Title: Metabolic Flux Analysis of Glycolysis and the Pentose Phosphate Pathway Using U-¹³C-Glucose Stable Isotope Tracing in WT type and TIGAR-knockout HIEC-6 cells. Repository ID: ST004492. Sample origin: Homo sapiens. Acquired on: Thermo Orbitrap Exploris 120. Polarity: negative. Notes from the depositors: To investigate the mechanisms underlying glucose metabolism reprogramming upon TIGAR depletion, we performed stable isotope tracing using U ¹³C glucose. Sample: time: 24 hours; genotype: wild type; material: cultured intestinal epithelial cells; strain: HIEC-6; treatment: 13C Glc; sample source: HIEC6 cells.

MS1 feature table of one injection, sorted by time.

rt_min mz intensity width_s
6.11 78.959 1.6e6 3
6.11 199.851 1.2e6 3
6.11 364.968 7.2e5 1
6.11 200.851 3.0e5 2
6.11 194.901 2.5e5 6
6.11 117.929 1.5e6 1
6.11 216.909 8.8e5 1
6.11 317.779 8.3e5 1
6.11 274.872 7.5e5 4
6.11 178.884 6.4e5 4
6.11 314.785 3.5e5 1
6.11 372.808 3.0e5 1
6.11 293.837 2.2e5 4
6.11 218.958 2.0e5 25
6.12 180.883 1.9e6 1
6.12 236.817 1.9e5 3
6.13 516.107 1.4e6 3
6.13 132.900 6.6e5 5
6.13 469.762 2.8e5 2
6.13 377.994 2.4e5 2
6.13 350.810 2.4e5 2
6.13 168.911 2.1e5 3
6.13 216.909 1.7e6 2
6.13 202.079 1.5e6 3
6.13 276.842 1.3e6 2
6.13 177.888 1.2e6 1
6.13 203.087 1.2e6 3
6.13 181.878 9.3e5 2
6.13 201.071 8.2e5 3
6.13 99.926 6.2e5 7
6.13 213.899 5.9e5 3
6.13 97.959 5.1e5 2
6.13 614.074 4.9e5 2
6.13 348.815 4.2e5 2
6.13 518.113 3.7e5 3
6.13 456.808 3.4e5 2
6.13 176.917 2.9e5 2
6.13 236.884 2.5e5 2
6.13 218.905 2.5e5 2
6.13 195.927 2.2e5 2
6.13 491.744 2.2e5 2
6.13 251.845 2.0e5 2
6.13 250.847 2.0e5 3
6.14 174.937 6.7e5 3
6.14 181.881 6.5e5 2
6.14 349.812 6.0e5 2
6.14 336.859 4.6e5 2
6.14 370.796 3.0e5 2
6.14 79.957 2.0e5 2
6.14 274.863 2.0e5 2
6.14 158.939 1.1e6 5
6.14 198.881 9.9e5 2
6.14 114.934 8.2e5 4
6.14 180.842 3.9e5 4
6.14 371.794 3.4e5 2
6.14 517.110 2.3e5 3
6.14 137.892 4.9e5 16
6.14 168.989 4.4e5 6
6.14 178.844 3.9e5 4
6.15 117.929 1.8e6 4
6.15 278.810 9.4e5 2
6.15 234.820 5.6e5 3
6.15 356.787 3.6e5 2
6.15 374.797 2.7e5 2
6.15 404.904 2.5e5 4
6.15 318.868 2.5e5 4
6.15 599.112 2.4e5 3
6.15 276.821 1.4e6 2
6.15 292.837 1.4e6 2
6.15 192.911 6.2e5 1
6.15 314.785 5.5e5 1
6.15 197.895 5.5e5 4
6.15 118.927 4.8e5 4
6.15 372.809 3.3e5 2
6.15 200.851 2.9e5 2
6.15 594.095 2.2e5 2
6.15 336.878 2.1e5 4
6.15 256.862 2.1e5 2
6.15 274.826 1.9e5 2
6.16 218.852 1.3e6 2
6.16 199.851 1.3e6 2
6.16 215.859 3.5e5 2
6.16 236.977 3.2e5 50
6.17 96.970 1.3e6 11
6.17 176.895 9.7e5 3
6.17 177.903 2.9e5 2
6.18 213.908 2.8e5 7
6.19 141.017 1.0e6 7
6.19 273.883 6.3e5 74
6.19 196.903 5.0e5 27
6.20 117.929 1.5e6 1
6.20 132.900 4.6e5 2
6.21 192.911 1.2e6 7
6.21 168.989 3.7e5 2
6.22 176.895 9.7e5 1
6.22 118.927 3.7e5 5
6.22 135.895 1.1e6 8
6.22 485.199 3.6e5 7
6.23 137.892 3.3e5 2
6.24 176.895 9.6e5 3
